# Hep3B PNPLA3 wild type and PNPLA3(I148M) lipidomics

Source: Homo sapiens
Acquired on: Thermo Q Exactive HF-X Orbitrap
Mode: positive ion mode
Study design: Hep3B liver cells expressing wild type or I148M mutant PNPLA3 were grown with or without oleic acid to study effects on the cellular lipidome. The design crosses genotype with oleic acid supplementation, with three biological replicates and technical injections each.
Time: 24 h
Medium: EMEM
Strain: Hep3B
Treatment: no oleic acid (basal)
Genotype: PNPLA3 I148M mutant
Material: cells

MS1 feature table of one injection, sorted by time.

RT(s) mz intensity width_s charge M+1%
1242 1741.5331 4.9e6 6 1 74
1242 876.3258 4.3e6 5 - -
1242 918.8447 4.3e6 4 - -
1242 917.8278 4.2e6 14 - -
1242 219.4469 3.0e6 5 - -
1242 274.2736 2.4e6 27 - -
1243 219.1958 4.4e6 5 - -
1243 219.2022 4.0e6 7 - -
1243 219.4528 3.1e6 5 - -
1244 907.8173 2.3e6 16 - -
1245 859.1032 6.8e6 5 - -
1245 1715.5122 4.5e6 9 1 53
1246 212.6921 4.0e6 6 - -
1246 212.6981 3.6e6 5 - -
1246 212.9487 3.0e6 5 - -
1246 212.9431 2.8e6 6 - -
1247 1689.4936 5.6e6 7 1 75
1247 606.5526 3.7e6 7 - -
1247 302.7889 1.9e6 21 - -
1248 817.8867 4.3e6 4 - -
1248 206.1938 2.5e6 4 - -
1248 818.8799 2.4e6 4 - -
1249 1662.4710 5.7e6 4 1 109
1249 825.8638 5.3e6 4 - -
1249 1637.4608 4.6e6 4 - -
1249 629.5493 4.1e6 8 - -
1249 1030.8802 4.1e6 7 1 44
1249 601.5182 2.9e6 5 - -
1250 914.8164 6.8e6 5 - -
1250 906.8262 4.4e6 5 - -
1250 992.8637 3.4e6 9 - -
1250 958.8471 3.3e6 4 1 39
1250 845.6993 2.8e6 5 1 76
1250 881.8003 2.8e6 6 - -
1250 683.6566 2.6e6 22 - -
1251 907.7709 7.1e6 6 1 68
1251 1749.5827 6.4e6 9 1 115
1251 1671.5354 5.7e6 5 1 133
1251 575.5026 4.8e6 10 1 46
1252 1723.5675 8.0e6 6 1 117
1252 889.8028 3.4e6 6 - -
1252 897.7298 2.9e6 5 - -
1252 1813.6119 2.9e6 6 1 131
1252 923.7441 2.3e6 6 - -
1252 883.7621 1.9e6 5 - -
1252 963.9053 1.7e6 19 - -
1253 911.8057 1.7e6 9 - -
1253 1755.5454 1.5e6 4 - -
1253 1839.6323 1.3e6 5 1 153
1253 664.4556 9.1e5 7 - -
1254 921.7865 7.6e6 5 1 62
1254 933.7874 4.6e6 8 1 72
1254 843.7413 2.9e6 4 - -
1254 972.8571 1.9e6 4 1 69
1254 1057.8991 1.6e6 10 - -
1254 631.5638 1.6e6 8 - -
1254 949.7589 1.6e6 5 - -
1255 862.7839 7.1e6 5 1 71
1255 1004.8636 6.6e6 8 1 87
1255 690.6180 6.1e6 4 1 63
1255 1775.6000 5.1e6 10 1 146
1255 959.8005 4.4e6 6 1 66
1255 1363.2039 2.6e6 3 - -
1255 1815.6247 2.3e6 8 1 94
1255 1855.6534 2.2e6 11 - -
1255 1853.6472 2.0e6 10 - -
1255 1538.3885 1.4e6 10 - -
1255 384.3253 1.3e6 14 - -
1255 540.4468 1.2e6 15 - -
1255 964.9073 1.2e6 16 - -
1255 600.4676 1.0e6 13 - -
1255 669.6227 1.0e6 12 - -
1256 1789.6121 7.9e6 5 1 121
1256 1801.6156 5.2e6 8 1 144
1256 1827.6295 5.1e6 5 1 129
1257 946.8392 6.9e6 5 1 63
1257 911.7443 5.7e6 5 1 64
1257 891.7162 3.7e6 3 - -
1257 1768.5590 2.9e6 3 1 108
1257 836.7688 2.4e6 4 - -
1257 655.5657 2.2e6 4 - -
1257 700.6066 1.7e6 17 - -
1257 759.6727 1.2e6 17 - -
1257 663.6385 1.0e6 15 - -
1257 914.8167 6.9e6 5 1 58
1257 222.6999 1.8e6 6 - -
1257 222.7062 1.5e6 5 - -
1257 222.9510 1.2e6 3 - -
1258 665.6545 4.2e6 57 - -
1258 1742.5360 2.8e6 5 1 134
1258 589.5185 2.5e6 8 1 46
1258 883.0997 2.3e6 3 - -
1258 898.6360 2.1e6 3 - -
1258 614.4832 1.7e6 18 - -
1258 725.6866 1.6e6 15 - -
1258 1052.9162 1.4e6 9 - -
1258 644.4936 8.9e5 15 - -
1259 1716.5221 3.7e6 4 1 84
1259 857.4194 3.0e6 5 - -
1259 1854.6501 2.5e6 10 - -
1259 1563.3990 2.5e6 7 1 102
1259 663.4525 2.3e6 24 - -
1259 858.4090 1.7e6 5 - -
1259 216.2022 1.4e6 5 - -
1259 556.4413 1.4e6 15 - -
1259 216.4469 1.2e6 5 - -
1259 216.4526 1.2e6 4 - -
1259 864.3483 1.1e6 4 - -
1260 920.8255 7.6e6 5 1 67
1260 885.7303 6.3e6 6 1 56
1260 865.7048 3.9e6 5 - -
1260 716.6330 3.9e6 9 1 46
1260 718.6447 2.9e6 20 1 55
1260 729.6578 2.1e6 18 - -
1260 570.4574 2.0e6 26 - -
1260 216.1961 1.5e6 5 - -
1261 563.5024 5.6e6 8 1 43
1261 1690.5110 1.5e6 4 - -
1261 217.1044 1.4e6 15 - -
1261 1856.6556 1.1e6 5 - -
1262 1660.5410 4.2e6 4 - -
1262 537.4873 2.4e6 7 - -
1262 831.7295 1.4e6 4 - -
1262 760.6725 9.0e5 5 - -
1262 512.3003 8.2e5 6 - -
1262 732.5496 7.9e5 5 - -
1262 290.2686 6.6e5 5 - -
1263 894.8100 4.9e6 4 1 59
1263 723.6006 4.3e6 12 1 49
1263 859.7146 3.2e6 5 1 71
1263 985.8810 2.6e6 22 - -
1263 747.6621 9.9e5 11 - -
1263 971.9452 8.6e5 5 - -
1264 1009.8878 6.0e6 8 - -
1264 1036.8897 2.6e6 5 1 74
1264 1001.7926 2.5e6 5 1 86
1264 666.6575 2.0e6 26 - -
1264 1012.8360 1.8e6 5 - -
1264 963.8365 1.0e6 5 - -
1264 707.6016 9.8e5 8 - -
1264 546.2842 7.7e5 5 - -
1265 504.0401 9.4e5 4 - -
1265 947.8023 9.1e5 6 - -
1265 338.3412 8.5e5 5 - -
1265 391.2836 6.1e5 4 - -
1265 742.6488 7.9e6 4 1 51
1265 959.8043 6.4e6 4 1 64
1265 994.8784 4.2e6 5 1 89
1265 1010.8783 2.4e6 7 - -
1265 1893.6781 1.9e6 4 1 146
1265 419.3149 1.8e6 15 - -
1265 1752.6014 1.5e6 4 - -
1266 986.8719 7.2e6 4 1 77
1266 951.7767 6.4e6 4 1 81
1266 1867.6625 4.5e6 4 1 98
1266 972.8930 3.9e6 4 - -
1266 940.2200 2.0e6 5 - -
1266 565.5656 8.6e5 7 - -
1267 1842.6519 5.4e6 4 - -
1267 702.6503 2.3e6 56 - -
1267 232.7074 1.8e6 4 - -
1267 232.7141 1.5e6 4 - -
1268 1823.6052 5.8e6 4 1 50
1268 1841.6472 2.6e6 3 - -
1268 202.1800 1.9e6 4 - -
1268 232.9584 1.3e6 3 - -
1269 1796.5889 5.6e6 4 1 153
1269 945.8632 4.4e6 6 1 90
1269 905.3451 3.4e6 5 - -
1270 960.8566 7.0e6 6 1 72
1270 896.9250 6.1e6 5 - -
1270 912.8420 5.6e6 5 - -
1270 925.7631 4.8e6 6 1 72
1270 214.3321 4.3e6 6 - -
1270 897.9172 4.1e6 4 - -
1270 887.8050 3.8e6 4 1 53
1270 913.8599 3.8e6 4 - -
1270 226.2034 3.4e6 6 - -
1270 226.2102 3.2e6 6 - -
1270 226.4608 2.2e6 6 - -
1271 226.4544 2.2e6 5 - -
1272 1771.5694 5.1e6 7 - -
1272 666.6005 1.9e6 26 - -
1272 886.4839 6.9e6 5 - -
1272 871.2477 6.7e6 5 - -
1272 887.4985 3.5e6 5 - -
1272 219.7063 3.4e6 5 - -
1272 219.9507 2.7e6 6 - -
1272 219.9567 2.2e6 5 - -
1272 302.7930 1.9e6 11 - -
1273 1501.3834 7.8e6 7 1 119
1273 934.8431 6.7e6 6 1 61
1273 899.7448 5.3e6 6 1 55
1273 1744.5529 5.1e6 4 1 133
1273 219.6997 4.2e6 6 - -
1273 879.6893 4.0e6 6 - -
1273 1527.3972 1.9e6 8 - -
1274 214.3291 5.0e6 12 - -
1274 640.6028 3.3e6 8 - -
1274 1887.7467 1.9e6 7 - -
1275 1718.5353 4.5e6 4 1 147
1275 1475.3674 3.9e6 5 1 122
1275 639.5794 1.2e6 7 - -
1276 845.5674 4.7e6 5 - -
1276 860.1272 3.9e6 5 - -
1276 861.1436 2.6e6 4 - -
1276 213.1960 2.6e6 5 - -
1276 213.2022 2.4e6 5 - -
1276 846.5568 2.3e6 5 - -
1276 549.4874 1.9e6 5 - -
1276 213.4528 1.7e6 5 - -
1276 628.4995 1.3e6 7 - -
1277 908.8240 7.2e6 4 1 72
1277 873.7300 6.5e6 5 1 65
1277 1528.4062 1.9e6 5 - -
1277 608.5683 1.5e6 4 - -
1277 641.6047 1.4e6 7 - -
1277 452.3944 1.1e6 10 - -
1278 1315.2015 6.7e6 4 1 107
1278 1449.3528 2.9e6 4 1 100
1278 994.8787 2.9e6 8 1 75
1278 981.8657 2.4e6 5 - -
1278 1727.6004 2.1e6 3 1 111
1278 1754.6201 1.9e6 6 1 72
1279 1237.1549 4.9e6 4 1 94
1279 257.2261 2.2e6 4 - -
1279 1835.7170 2.1e6 4 - -
1279 243.2106 2.0e6 5 - -
1279 287.2730 1.7e6 4 - -
1279 215.1792 1.7e6 4 - -
1279 526.4312 1.6e6 225 - -
1279 338.3410 1.4e6 5 - -
1279 203.1792 1.2e6 4 - -
1279 1779.6323 9.3e5 10 - -
1279 313.2886 8.1e5 4 - -
1280 614.5863 3.8e6 4 - -
1280 969.8669 3.0e6 5 - -
1280 1859.7231 3.0e6 4 1 162
1280 1195.1174 2.5e6 4 - -
1280 916.8319 2.2e6 4 1 89
1280 1886.7386 2.0e6 4 - -
1280 1833.7066 2.0e6 4 - -
1280 259.2418 1.8e6 4 - -
1280 936.8071 1.5e6 9 - -
1280 367.3356 1.2e6 4 - -
1280 600.4675 1.1e6 20 - -
1280 219.2105 9.1e5 5 - -
1280 746.5627 8.4e5 13 - -
1281 1289.1877 6.1e6 7 1 89
1281 383.3666 3.3e6 4 1 26
1281 1341.2185 2.2e6 6 1 95
1281 987.8328 1.9e6 7 1 80
1281 954.8487 1.7e6 8 1 62
1281 697.5891 1.6e6 6 - -
1281 747.6622 1.0e6 10 - -
1281 1005.8576 1.0e6 15 - -
1281 201.1636 9.4e5 4 - -
1281 420.3180 7.2e5 15 - -
1281 951.7748 6.4e5 4 - -
1281 383.3302 3.4e6 5 - -
1281 1000.8953 1.3e6 12 1 75
1281 565.5662 1.1e6 14 - -
1281 965.7916 1.1e6 4 - -
1281 644.4933 7.3e5 18 - -
1281 403.2322 7.0e5 11 - -
1282 890.8168 5.5e6 5 1 74
1282 949.8182 3.3e6 6 1 71
1282 645.5807 3.2e6 4 1 37
1282 935.8012 2.7e6 9 - -
1282 872.7755 2.0e6 6 - -
1282 824.7678 1.5e6 16 1 59
1282 902.8165 1.2e6 15 1 58
1282 1780.6369 1.1e6 10 - -
1282 1845.6752 1.0e6 5 - -
1282 1805.6469 9.8e5 4 - -
1282 1303.2021 8.9e5 8 1 92
1283 939.7778 5.6e6 4 1 49
1283 974.8726 4.6e6 5 1 65
1283 1820.6643 3.4e6 4 1 42
1283 658.5955 1.6e6 37 - -
1283 862.8211 1.4e6 5 1 61
1283 760.5823 1.3e6 26 - -
1283 617.5502 1.2e6 7 - -
1283 618.5540 9.2e5 4 - -
1283 1567.4326 9.1e5 5 1 127
1283 1831.6613 8.8e5 4 1 96
1283 229.7079 7.1e5 4 - -
1283 725.6073 6.6e5 16 - -
1283 229.7139 6.5e5 4 - -
1283 679.6340 6.4e5 8 - -
1283 645.6295 6.1e5 7 - -
1284 619.5653 6.5e6 7 1 43
1284 961.8172 3.0e6 8 1 56
1284 1793.6466 2.8e6 6 1 142
1284 1367.2343 2.0e6 5 1 104
1284 1858.6829 8.3e5 8 - -
1284 1393.2468 7.0e5 5 1 103
1285 864.7999 3.8e6 5 1 35
1285 942.8482 2.5e6 5 1 61
1285 1541.4144 9.8e5 9 1 108
1285 1883.6842 6.0e5 5 1 120
1286 948.8564 6.8e6 5 1 57
1286 591.5341 4.3e6 8 1 46
1286 1767.6317 3.6e6 5 1 131
1286 893.7316 1.6e6 4 - -
1286 563.5392 1.1e6 6 - -
1286 901.6951 9.4e5 5 - -
1286 223.2039 7.3e5 5 - -
1286 1277.1865 6.4e5 6 - -
1286 223.2102 6.0e5 6 - -
1287 913.7614 5.5e6 5 1 73
1287 1060.9258 4.2e6 6 1 81
1287 850.7837 3.0e6 13 1 53
1287 876.8013 2.1e6 18 1 80
1287 885.0893 1.3e6 5 - -
1287 900.6770 1.3e6 6 - -
1287 663.6386 8.1e5 13 - -
1287 504.0404 7.2e5 11 - -
1287 1065.9281 6.0e5 7 - -
1287 716.6315 5.9e5 5 - -
1288 593.5497 5.8e6 6 1 42
1288 746.6580 3.5e6 13 - -
1288 836.8052 2.3e6 5 1 60
1288 1742.6175 1.8e6 4 - -
1288 1039.8645 8.2e5 7 - -
1288 708.6076 6.9e5 10 - -
1289 565.5183 3.4e6 6 1 38
1289 922.8409 3.1e6 4 1 44
1289 887.7462 3.0e6 4 1 56
1289 1265.1870 2.2e6 4 - -
1289 1013.8475 2.0e6 10 1 61
1289 756.6636 1.1e6 4 - -
1289 381.3513 1.1e6 4 - -
1289 1329.2166 8.9e5 4 1 80
1289 271.1513 8.7e5 9 - -
1289 739.5746 7.9e5 8 - -
1289 1305.2126 7.1e5 4 - -
1289 226.9512 6.7e5 10 - -
1289 980.8633 5.3e6 5 1 63
1289 654.6179 5.3e6 5 1 50
1289 996.8940 3.7e6 8 1 69
1289 1318.2202 1.6e6 4 - -
1289 1079.9445 1.2e6 10 1 76
1289 313.1429 1.1e6 18 - -
1289 1022.9096 1.0e6 5 - -
1289 680.6355 1.0e6 4 - -
1289 571.4603 6.5e5 12 - -
1290 1593.4458 1.8e6 3 1 105
1290 1027.9115 1.0e6 14 1 93
1290 234.0969 8.9e5 14 - -
1290 672.5256 8.2e5 13 - -
1291 749.6201 6.9e6 5 1 48
1291 765.5935 2.2e6 4 1 39
1291 257.2260 1.4e6 5 - -
1291 287.2729 1.0e6 6 - -
1291 273.2570 8.0e5 4 - -
1291 233.2262 6.3e5 5 - -
1292 1014.9049 3.4e6 5 1 72
1292 979.8088 2.7e6 6 1 74
1292 727.6377 2.5e6 5 1 50
1292 243.2105 1.7e6 5 - -
1292 215.1792 1.6e6 5 - -
1292 604.5377 1.5e6 8 - -
1292 989.8456 1.5e6 10 - -
1292 383.3303 1.2e6 6 - -
1292 1407.2668 1.1e6 5 - -
1292 800.6897 1.1e6 5 - -
1292 1053.9261 8.2e5 8 - -
1292 239.9662 8.0e5 4 - -
1292 239.7219 7.3e5 5 - -
1292 247.2417 7.2e5 5 - -
1293 1685.5106 6.4e6 5 1 134
1293 1899.7250 3.0e6 5 1 126
1293 950.2637 2.1e6 4 - -
1293 951.2533 1.2e6 5 - -
1293 968.6312 1.2e6 5 - -
1293 282.2788 1.2e6 26 - -
1293 302.7929 1.0e6 22 - -
1293 239.7154 8.4e5 5 - -
1294 953.7929 6.0e6 6 1 77
1294 687.6303 3.7e6 31 1 32
1294 924.5993 3.3e6 5 - -
1294 941.2381 3.3e6 6 - -
1294 666.6581 2.2e6 221 - -
1294 942.2578 2.1e6 6 - -
1294 1044.9916 1.4e6 4 - -
1294 999.9069 1.2e6 7 - -
1294 575.5022 1.1e6 9 - -
1295 988.8887 7.7e6 5 1 75
1295 631.5652 4.5e6 7 1 46
1295 683.6076 4.3e6 30 - -
1295 974.9085 3.5e6 6 - -
1295 925.5890 2.3e6 7 - -
1295 233.2113 1.9e6 6 - -
1295 233.2183 1.6e6 7 - -
1295 233.4623 1.1e6 6 - -
1295 352.2454 1.0e6 14 - -
1295 760.6726 9.1e5 25 - -
1296 1633.4810 2.8e6 4 1 70
1296 549.4870 2.4e6 6 - -
